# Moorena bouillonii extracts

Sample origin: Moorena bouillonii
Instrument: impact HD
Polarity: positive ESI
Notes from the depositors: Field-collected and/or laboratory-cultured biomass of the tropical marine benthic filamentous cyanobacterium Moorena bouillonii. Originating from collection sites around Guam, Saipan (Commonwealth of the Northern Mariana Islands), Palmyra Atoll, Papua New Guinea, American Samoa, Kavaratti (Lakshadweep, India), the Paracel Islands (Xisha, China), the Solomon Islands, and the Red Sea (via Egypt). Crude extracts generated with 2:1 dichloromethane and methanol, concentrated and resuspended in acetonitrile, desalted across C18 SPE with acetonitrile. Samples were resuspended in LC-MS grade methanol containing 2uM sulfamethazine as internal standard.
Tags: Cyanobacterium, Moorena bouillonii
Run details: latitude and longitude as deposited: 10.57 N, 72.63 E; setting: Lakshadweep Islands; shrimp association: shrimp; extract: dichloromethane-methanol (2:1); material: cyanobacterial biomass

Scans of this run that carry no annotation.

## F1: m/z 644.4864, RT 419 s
strong (>30%): 390.255 346.263
medium (5-30%): 391.257 372.243 347.265 290.232 136.012 644.486 642.354
weak (<5%): 291.238 641.219 392.261 373.242 641.545

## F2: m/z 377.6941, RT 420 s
strong (>30%): 243.105 266.108 237.104 105.041 245.103
medium (5-30%): 236.097 244.112 238.112 166.102 257.104 258.113 184.113 231.102 122.069

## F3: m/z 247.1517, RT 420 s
strong (>30%): 124.061
medium (5-30%): 148.064 165.092
weak (<5%): 189.092 166.095 107.031

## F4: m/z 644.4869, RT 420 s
strong (>30%): 390.253 346.262
medium (5-30%): 391.261 290.233 372.244 642.215 644.485 136.013 347.268 641.213 641.468
weak (<5%): 642.368 268.249 374.261

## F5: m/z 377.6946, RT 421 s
strong (>30%): 243.105 237.104 105.041 266.110 245.102
medium (5-30%): 236.098 184.114 238.113 166.100 122.070 244.110 257.103 106.045 231.105

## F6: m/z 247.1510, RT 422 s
strong (>30%): 124.061
medium (5-30%): 148.063 165.093 107.032
weak (<5%): 125.063 83.028

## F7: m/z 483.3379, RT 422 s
strong (>30%): 483.337
medium (5-30%): 105.042 379.272
weak (<5%): 206.101 272.085 122.069 111.091 155.004 207.101 188.087 106.045 168.012 121.037 380.273

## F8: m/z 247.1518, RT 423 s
strong (>30%): 124.061
medium (5-30%): 148.063 107.031 125.063 165.090 189.096

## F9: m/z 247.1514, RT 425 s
strong (>30%): 124.061 148.063
medium (5-30%): 107.032 165.092 125.061 83.027
weak (<5%): 80.915

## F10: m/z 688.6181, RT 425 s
strong (>30%): 688.618
medium (5-30%): 685.557 685.430 686.443 600.525
weak (<5%): 686.561 190.883 649.464 268.250 602.534 686.691 618.540 335.153 372.238

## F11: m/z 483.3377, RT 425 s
strong (>30%): 483.336
medium (5-30%): 379.267 105.042
weak (<5%): 380.275 364.315 273.094 155.006 137.034 272.086 259.081

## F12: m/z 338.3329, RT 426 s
strong (>30%): 256.251
medium (5-30%): 338.330 257.255 97.072 121.075 296.315 83.057 114.062 303.296 321.304 107.056 111.015 69.035 111.089

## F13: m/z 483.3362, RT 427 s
strong (>30%): 483.336
medium (5-30%): 105.043 379.271 364.308
weak (<5%): 481.238 137.071 272.085 155.007

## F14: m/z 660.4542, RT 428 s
strong (>30%): 370.243 406.220 408.218 371.245
medium (5-30%): 372.241 226.199 592.450 356.307 660.450 268.250 628.428 407.225 338.296 629.436

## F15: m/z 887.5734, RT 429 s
strong (>30%): 591.260 632.389 609.269 592.266
medium (5-30%): 633.396 887.573 610.275 224.148 531.236 608.262 559.230 593.268 549.247 869.553

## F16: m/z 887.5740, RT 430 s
strong (>30%): 632.390 591.259 609.270 592.264 633.389
medium (5-30%): 887.574 224.147 610.272 608.262 531.236 593.269 634.394 869.560 549.247

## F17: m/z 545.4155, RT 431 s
strong (>30%): 191.085
medium (5-30%): 545.413 192.089
weak (<5%): 267.105 223.115

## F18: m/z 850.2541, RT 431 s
strong (>30%): 355.061 299.050 359.020 356.061
medium (5-30%): 371.093 429.081 223.048 357.059 284.997 372.093 341.009 445.114 281.038 430.082

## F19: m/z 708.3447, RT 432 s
strong (>30%): 276.110 248.114 389.201 164.085
medium (5-30%): 277.111 249.117 390.203 619.287 380.172 706.569 580.313 705.396 705.567 226.198

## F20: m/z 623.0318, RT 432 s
strong (>30%): 623.032 540.004 477.986
medium (5-30%): 558.016 393.964 475.990 455.983 415.968 413.971 331.945 541.006 351.951 457.980 289.932

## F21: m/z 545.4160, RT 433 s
strong (>30%): 191.085
medium (5-30%): 192.088 545.414
weak (<5%): 267.106 223.114 209.098

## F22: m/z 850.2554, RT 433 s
strong (>30%): 355.061 371.094 359.020 356.062 299.049
medium (5-30%): 429.082 357.059 223.046 284.996 360.019 372.093 300.051 430.086 281.038

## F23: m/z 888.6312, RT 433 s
strong (>30%): 632.388 591.259 633.390 609.271
medium (5-30%): 592.263 610.272 608.260 531.232 224.148 634.395 869.559 549.247 593.266 870.560

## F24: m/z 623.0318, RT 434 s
strong (>30%): 623.032 540.004 477.985 558.015
medium (5-30%): 475.989 393.963 455.983 413.971 541.006 415.967 331.943 351.950 289.931 457.978

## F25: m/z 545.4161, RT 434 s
strong (>30%): 191.085
medium (5-30%): 192.088 545.416
weak (<5%): 267.106 209.097 223.113

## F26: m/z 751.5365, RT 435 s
strong (>30%): 751.535
medium (5-30%): 495.291 497.303
weak (<5%): 496.290 749.529 313.262 311.246 498.311 334.264 473.302 748.601 127.013 749.631

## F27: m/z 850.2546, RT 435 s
strong (>30%): 355.061 359.018 356.061
medium (5-30%): 371.093 299.050 429.080 357.060 223.048 281.038 372.095 284.998 445.113 360.021 300.053

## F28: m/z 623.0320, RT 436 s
strong (>30%): 623.032 540.004 477.985
medium (5-30%): 558.015 393.963 475.990 455.983 413.971 415.967 331.945 541.007 351.952 289.932 457.978

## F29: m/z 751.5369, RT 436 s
strong (>30%): 751.536
medium (5-30%): 495.290 497.307
weak (<5%): 496.292 498.306 311.247 334.261 313.265 749.518 748.632 314.265 473.307 237.211 312.252

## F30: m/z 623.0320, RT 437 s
strong (>30%): 623.031 540.004 477.985 558.014
medium (5-30%): 475.989 393.963 455.982 413.970 415.966 331.944 541.008 351.951 289.931 457.980
